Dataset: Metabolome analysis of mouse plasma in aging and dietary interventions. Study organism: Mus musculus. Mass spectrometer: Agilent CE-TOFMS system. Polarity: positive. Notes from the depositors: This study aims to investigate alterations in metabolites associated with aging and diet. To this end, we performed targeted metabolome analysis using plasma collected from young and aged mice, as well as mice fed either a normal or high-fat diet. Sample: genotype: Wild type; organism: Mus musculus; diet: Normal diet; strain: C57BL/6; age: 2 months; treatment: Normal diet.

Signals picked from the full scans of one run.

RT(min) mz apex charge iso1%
33.99 97.212 2.7e3 - -
34.01 182.038 2.8e3 - -
34.06 107.069 4.0e3 - -
34.10 297.239 3.2e3 - -
34.11 153.035 7.1e3 - -
34.12 155.031 9.3e3 - -
34.12 297.245 2.6e3 - -
34.14 203.078 2.6e3 - -
34.15 67.332 2.6e3 - -
34.16 55.037 1.0e4 - -
34.16 116.996 5.6e3 - -
34.17 153.031 6.3e3 - -
34.17 68.018 3.7e3 - -
34.20 66.206 8.9e3 - -
34.20 66.728 3.9e3 - -
34.20 93.052 3.5e3 - -
34.21 66.024 8.9e3 - -
34.21 67.162 3.7e3 - -
34.21 67.238 2.9e3 - -
34.25 425.220 6.5e3 - -
34.25 66.785 3.9e3 - -
34.26 182.033 3.3e3 - -
34.30 153.031 7.0e3 - -
34.31 162.991 4.7e3 - -
34.31 67.422 2.6e3 - -
34.31 83.149 2.6e3 - -
34.32 66.258 7.8e3 - -
34.32 425.212 6.3e3 - -
34.34 134.039 2.6e3 - -
34.36 66.465 5.6e3 - -
34.37 67.294 2.7e3 - -
34.38 297.245 2.6e3 - -
34.39 55.037 1.1e4 - -
34.40 107.072 3.6e3 - -
34.40 64.018 3.3e3 - -
34.41 425.219 6.8e3 1 27
34.41 66.422 5.8e3 - -
34.44 66.898 3.3e3 - -
34.45 135.024 3.5e3 - -
34.45 297.239 2.8e3 - -
34.49 135.027 3.2e3 - -
34.51 68.018 3.9e3 - -
34.54 67.238 2.9e3 - -
34.55 67.375 2.6e3 - -
34.56 107.072 3.6e3 - -
34.58 153.031 6.5e3 - -
34.58 67.025 3.4e3 - -
34.58 64.016 3.3e3 - -
34.58 97.202 2.6e3 - -
34.59 66.029 9.0e3 - -
34.59 66.776 3.8e3 - -
34.60 65.996 8.9e3 - -
34.60 66.672 4.4e3 - -
34.65 162.995 3.7e3 - -
34.67 182.033 3.2e3 - -
34.69 425.219 5.8e3 - -
34.70 66.160 1.3e4 - -
34.70 66.945 3.3e3 - -
34.71 107.072 3.4e3 - -
34.74 67.162 4.0e3 - -
34.74 68.019 3.9e3 - -
34.84 297.245 2.8e3 - -
34.84 195.028 2.6e3 - -
34.85 65.864 1.0e4 - -
34.86 61.241 4.4e3 - -
34.86 122.072 3.2e3 - -
34.87 177.018 3.2e3 - -
34.89 195.134 7.6e3 - -
34.89 425.212 5.7e3 - -
34.89 67.026 3.0e3 - -
34.96 107.069 3.7e3 - -
34.96 66.879 3.2e3 - -
34.97 297.245 2.7e3 - -
34.98 487.358 3.4e3 - -
34.99 66.234 7.8e3 - -
35.00 66.822 3.5e3 - -
35.01 116.991 6.0e3 - -
35.02 162.995 4.8e3 - -
35.04 425.213 5.7e3 - -
35.05 182.033 3.2e3 - -
35.05 66.992 3.1e3 - -
35.05 179.031 2.8e3 - -
35.05 67.333 2.6e3 - -
35.08 153.035 6.3e3 - -
35.08 93.054 4.7e3 - -
35.08 97.212 3.4e3 - -
35.08 385.291 2.7e3 - -
35.09 107.073 3.7e3 - -
35.09 297.239 2.9e3 1 25
35.12 197.229 2.6e3 - -
35.16 66.851 3.5e3 - -
35.17 66.024 8.9e3 - -
35.17 162.990 4.0e3 - -
35.17 297.245 2.7e3 - -
35.17 385.291 2.7e3 - -
35.18 116.996 5.1e3 - -
35.19 66.662 4.3e3 - -
35.20 66.719 4.4e3 - -
35.22 55.037 1.0e4 - -
35.22 66.540 4.9e3 - -
35.27 153.035 7.2e3 - -
35.27 135.027 3.3e3 - -
35.29 66.634 4.5e3 - -
35.32 162.990 4.1e3 - -
35.32 66.761 3.7e3 - -
35.34 66.389 6.3e3 - -
35.34 251.073 3.1e3 - -
35.34 87.080 3.0e3 - -
35.35 66.024 8.7e3 - -
35.35 67.214 3.2e3 - -
35.36 68.022 4.2e3 - -
35.37 129.033 5.3e3 - -
35.37 107.068 3.7e3 - -
35.38 153.031 7.2e3 - -
35.38 97.171 6.1e3 - -
35.39 69.056 7.8e3 - -
35.39 67.025 3.2e3 - -
35.39 67.238 2.8e3 - -
35.40 100.076 4.9e3 - -
35.41 66.343 6.6e3 - -
35.42 182.033 3.2e3 - -
35.42 385.290 2.7e3 - -
35.45 297.238 2.9e3 - -
35.46 66.526 5.2e3 - -
35.49 68.998 5.8e3 - -
35.50 65.902 1.0e4 - -
35.51 65.818 1.2e4 - -
35.51 65.846 1.1e4 - -
35.51 67.171 3.4e3 - -
35.52 162.990 4.4e3 - -
35.54 93.092 4.8e3 - -
35.54 135.027 3.5e3 - -
35.54 457.353 2.9e3 - -
35.55 182.038 2.9e3 - -
35.57 66.408 6.0e3 - -
35.58 93.049 3.4e3 - -
35.59 116.996 5.0e3 - -
35.60 97.202 2.7e3 - -
35.61 107.073 3.6e3 - -
35.62 64.018 3.4e3 - -
35.64 66.964 3.3e3 - -
35.67 97.211 2.6e3 - -
35.68 68.998 5.7e3 - -
35.68 93.052 2.8e3 - -
35.69 66.352 6.6e3 - -
35.70 66.230 8.3e3 - -
35.72 135.027 3.6e3 - -
35.77 67.030 3.5e3 - -
35.79 66.465 5.7e3 - -
35.79 66.549 4.9e3 - -
35.82 84.962 3.3e3 - -
35.82 64.020 3.2e3 - -
35.82 297.245 2.7e3 - -
35.84 85.027 5.0e3 - -
35.84 203.072 2.6e3 - -
35.85 162.995 4.8e3 - -
35.85 135.027 3.4e3 - -
35.86 258.110 4.0e3 - -
35.86 64.016 3.3e3 - -
35.87 66.422 5.7e3 - -
35.89 67.290 2.8e3 - -
35.91 153.035 6.9e3 - -
35.91 107.072 3.3e3 - -
35.92 66.028 8.9e3 - -
35.92 66.601 4.8e3 - -
35.94 116.996 4.7e3 - -
35.94 68.022 4.0e3 - -
35.94 182.038 2.9e3 - -
35.97 97.202 2.7e3 - -
35.98 66.709 4.2e3 - -
35.99 66.780 3.9e3 - -
36.00 179.028 3.3e3 - -
36.01 297.239 3.0e3 - -
36.01 68.071 2.7e3 - -
36.02 66.258 8.0e3 - -
36.02 97.171 7.2e3 - -
36.02 83.149 2.8e3 - -
36.06 66.230 8.3e3 - -
36.06 66.310 7.1e3 - -
36.06 107.069 3.9e3 - -
36.09 122.059 3.2e3 - -
36.09 182.033 3.2e3 - -
36.10 66.029 8.9e3 - -
36.10 97.212 2.6e3 - -
36.11 65.968 8.9e3 - -
36.11 67.351 2.6e3 - -
36.12 66.286 7.6e3 - -
36.14 177.011 1.0e4 - -
36.14 195.039 9.8e3 - -
36.15 425.212 7.9e3 - -
36.15 161.031 7.1e3 1 20
36.15 66.808 3.7e3 - -
36.16 65.873 1.1e4 - -
36.17 107.072 3.4e3 - -
36.18 66.587 4.9e3 - -
36.18 66.766 3.9e3 - -
36.18 169.045 3.5e3 - -
36.19 67.021 3.3e3 - -
36.19 66.964 3.1e3 - -
36.20 269.058 1.1e4 - -
36.20 112.028 8.5e3 - -
36.20 253.078 8.3e3 1 21
36.20 66.230 8.2e3 - -
36.22 171.090 4.1e3 - -
36.22 66.907 3.4e3 - -
36.22 385.291 2.6e3 - -
36.24 66.160 1.2e4 - -
36.24 644.012 8.7e3 - -
36.24 311.254 8.2e3 - -
36.24 179.074 4.9e3 2 20
36.24 158.160 3.6e3 - -
36.24 104.041 3.1e3 - -
36.28 151.066 6.9e3 - -
36.28 204.582 6.3e3 - -
36.28 66.563 4.5e3 - -
36.28 310.237 4.5e3 - -
36.28 213.064 3.5e3 - -
36.29 212.064 5.4e3 2 31
36.29 166.042 3.2e3 - -
36.30 210.064 7.7e3 - -
36.30 355.281 7.6e3 - -
36.31 97.173 8.2e3 - -
36.31 66.620 4.0e3 - -
36.32 197.087 1.0e4 2 20
36.34 249.077 1.3e4 1 10
36.34 66.747 3.5e3 - -
36.34 283.098 3.1e3 - -
36.38 194.072 1.0e4 2 27
36.38 67.171 3.4e3 - -
36.39 248.086 7.8e3 - -
36.39 195.063 5.4e3 - -
36.39 239.081 3.7e3 - -
36.40 240.098 8.5e3 2 35
36.41 107.069 4.9e3 - -
36.46 195.069 5.6e3 - -
36.46 336.105 4.3e3 - -
36.46 158.161 3.5e3 - -
36.47 283.091 8.1e3 - -
36.47 292.093 5.0e3 2 30
36.47 284.101 4.9e3 - -
36.47 239.081 3.2e3 - -
36.47 217.091 2.8e3 - -
36.48 238.083 5.8e3 - -
36.49 103.039 6.7e3 - -
36.49 126.080 6.2e3 - -
36.49 163.132 5.9e3 - -
36.50 65.850 9.0e3 - -
36.50 246.073 8.8e3 - -
36.50 93.461 8.5e3 - -
36.50 288.077 5.6e3 - -
36.50 352.590 5.0e3 - -
36.50 371.112 4.9e3 - -
36.50 205.071 3.3e3 - -
36.50 219.043 3.0e3 - -
36.50 112.065 2.7e3 - -
36.51 93.349 1.3e4 - -
36.51 151.095 5.4e3 - -
36.51 193.090 4.7e3 - -
36.51 93.963 3.1e3 - -
36.51 275.098 2.8e3 - -
36.51 213.066 2.7e3 - -
36.51 328.073 2.6e3 - -
36.52 185.385 3.3e3 - -
36.52 202.563 3.1e3 - -
36.52 134.080 2.6e3 - -
36.54 107.069 5.1e3 - -
36.54 93.684 4.8e3 - -
36.54 67.026 2.8e3 - -
36.55 107.072 5.3e3 - -
36.55 282.594 3.4e3 - -
36.55 123.067 3.1e3 - -
36.56 66.333 5.5e3 - -
36.56 66.352 5.3e3 - -
36.56 66.474 4.8e3 - -
36.56 317.086 4.4e3 - -
36.56 149.077 2.6e3 - -
36.57 289.094 3.6e3 - -
36.58 197.079 6.6e3 - -
36.58 344.596 3.3e3 - -
36.58 68.024 3.2e3 - -
36.58 160.052 2.6e3 - -
36.59 135.069 3.0e3 - -
36.59 409.162 2.8e3 - -
36.59 246.573 2.6e3 - -
36.61 66.776 3.2e3 - -
36.62 146.056 6.1e3 - -
36.62 210.068 4.5e3 - -
36.62 373.122 3.5e3 - -
36.62 328.105 2.6e3 - -
36.64 69.049 5.8e3 - -
36.64 219.043 3.6e3 - -
36.64 290.585 2.8e3 - -
36.64 337.099 2.7e3 - -
36.65 282.091 7.8e3 - -
36.65 201.569 5.6e3 - -
36.65 68.020 3.2e3 - -
36.65 409.169 2.6e3 - -
36.65 307.111 2.6e3 - -
36.66 372.121 1.1e4 2 41
36.66 387.112 3.1e3 - -
36.66 381.108 2.6e3 - -
36.67 295.103 1.1e4 - -
36.67 219.036 3.9e3 - -
36.67 391.119 3.4e3 - -
36.68 398.113 8.2e3 - -
36.68 97.031 7.0e3 - -
36.68 290.079 6.2e3 - -
36.68 209.560 6.1e3 - -
36.68 387.611 4.3e3 - -
36.68 405.101 4.1e3 - -
36.68 202.569 3.1e3 - -
36.68 185.385 2.6e3 - -
36.68 245.578 2.6e3 - -
36.69 457.353 3.3e3 - -
36.70 425.212 1.2e4 - -
36.71 218.048 1.3e4 - -
36.72 195.044 2.6e3 - -
36.74 169.036 4.3e3 - -
36.74 385.283 4.0e3 - -
36.76 337.092 3.0e3 - -
36.78 64.979 2.6e3 - -
36.79 297.245 5.0e3 - -
36.79 151.089 4.6e3 - -
36.79 426.220 3.1e3 - -
36.79 337.099 2.6e3 - -
36.80 413.323 4.4e3 - -
36.80 66.794 3.6e3 - -
36.81 66.752 4.0e3 - -
36.81 66.959 3.2e3 - -
36.81 284.108 3.2e3 - -
36.84 197.086 3.6e3 - -
36.85 171.091 2.6e3 - -
36.86 179.079 2.7e3 - -
36.87 66.230 8.1e3 - -
36.87 66.352 6.3e3 - -
36.87 66.483 5.3e3 - -
36.89 107.072 4.0e3 - -
36.90 75.078 7.8e3 - -
36.90 269.058 6.9e3 - -
36.90 87.079 3.3e3 - -
36.91 105.055 7.5e3 - -
36.91 66.936 3.3e3 - -
36.92 87.044 9.9e3 - -
36.94 66.545 5.0e3 - -
36.94 163.025 3.8e3 - -
36.96 133.042 6.1e3 - -
36.96 161.032 5.3e3 - -
36.97 195.044 8.2e3 - -
36.98 253.084 2.9e3 - -
36.99 67.294 2.8e3 - -
36.99 251.095 2.6e3 - -
37.01 425.213 7.7e3 - -
37.01 67.328 2.6e3 - -
37.02 151.056 8.4e3 - -
37.02 195.038 8.0e3 - -
37.04 209.056 1.1e4 - -
37.04 68.022 3.8e3 - -
37.05 55.037 1.0e4 - -
37.06 163.019 3.9e3 - -
37.08 297.245 3.1e3 - -
37.09 116.996 3.8e3 - -
37.10 97.171 6.9e3 - -
37.10 97.202 3.9e3 - -
37.10 83.150 2.9e3 - -
37.11 177.011 1.3e4 - -
37.11 161.037 6.1e3 - -
37.14 66.582 4.7e3 - -
37.15 66.606 4.5e3 - -
37.18 66.195 1.2e4 - -
37.20 66.394 6.1e3 - -
37.21 183.211 2.7e3 - -
37.25 112.028 3.1e3 - -
37.27 66.029 8.7e3 - -
37.27 119.034 2.7e3 - -
37.27 297.239 2.6e3 - -
37.28 162.991 3.8e3 - -
37.29 151.095 4.5e3 - -
37.29 107.072 4.0e3 - -
37.31 129.033 4.2e3 - -
37.31 83.149 2.6e3 - -
37.32 65.859 1.2e4 - -
37.34 195.037 4.4e3 - -
37.35 68.998 5.7e3 - -
37.37 65.906 1.1e4 - -
37.38 68.016 3.9e3 - -
37.38 64.980 2.6e3 - -
37.39 359.245 1.3e4 - -
37.39 67.295 2.7e3 - -
37.41 83.149 2.6e3 - -
37.42 175.132 2.9e3 - -
37.44 135.027 3.2e3 - -
37.45 151.045 1.1e4 - -
37.45 93.019 6.5e3 - -
37.45 153.007 5.4e3 - -
37.45 165.063 5.1e3 - -
37.45 84.959 2.9e3 - -
37.45 360.243 2.6e3 - -
37.46 133.035 1.2e4 1 17
37.46 134.997 6.0e3 - -
37.46 116.991 5.9e3 - -
